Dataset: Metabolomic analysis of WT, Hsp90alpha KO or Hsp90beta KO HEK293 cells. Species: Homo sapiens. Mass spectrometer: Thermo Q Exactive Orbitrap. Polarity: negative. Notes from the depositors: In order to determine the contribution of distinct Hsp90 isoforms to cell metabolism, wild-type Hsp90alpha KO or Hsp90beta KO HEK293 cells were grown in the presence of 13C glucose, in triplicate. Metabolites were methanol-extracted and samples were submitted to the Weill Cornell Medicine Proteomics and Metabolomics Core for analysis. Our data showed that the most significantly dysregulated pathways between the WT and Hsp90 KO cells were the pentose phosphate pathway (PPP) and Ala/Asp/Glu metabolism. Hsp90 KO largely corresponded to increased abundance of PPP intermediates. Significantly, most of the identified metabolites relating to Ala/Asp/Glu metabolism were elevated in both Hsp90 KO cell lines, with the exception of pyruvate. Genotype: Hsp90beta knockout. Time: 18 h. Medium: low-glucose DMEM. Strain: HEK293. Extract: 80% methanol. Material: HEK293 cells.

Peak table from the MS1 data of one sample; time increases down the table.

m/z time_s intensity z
123.056 693 1.1e5 -
96.009 693 1.1e5 -
279.083 693 1.0e5 -
265.067 693 8.7e4 -
173.045 693 7.9e4 -
140.994 693 5.7e4 -
119.940 693 5.3e4 -
304.105 693 3.3e4 -
461.096 694 1.6e5 -
788.102 694 6.7e4 -
117.075 694 3.3e4 -
247.032 695 3.4e5 -
383.052 695 3.1e5 2
199.170 695 2.2e5 -
171.103 695 1.9e5 -
230.007 695 1.0e5 -
323.047 695 9.7e4 -
483.077 695 7.7e4 -
83.579 695 7.1e4 -
239.129 695 7.0e4 -
258.982 695 3.6e4 -
255.233 697 5.4e5 -
256.060 697 4.4e5 -
133.027 697 3.6e5 -
189.989 697 3.4e5 -
99.009 697 1.9e5 -
312.093 697 1.7e5 -
71.014 697 1.5e5 -
191.986 697 1.1e5 -
180.041 697 1.0e5 -
237.124 697 7.6e4 -
251.989 697 7.6e4 -
184.061 697 6.8e4 -
144.066 698 4.0e5 -
125.024 698 2.1e5 -
78.959 698 2.0e5 -
227.202 698 1.5e5 -
95.976 698 1.4e5 -
259.057 698 1.0e5 -
185.155 698 9.8e4 -
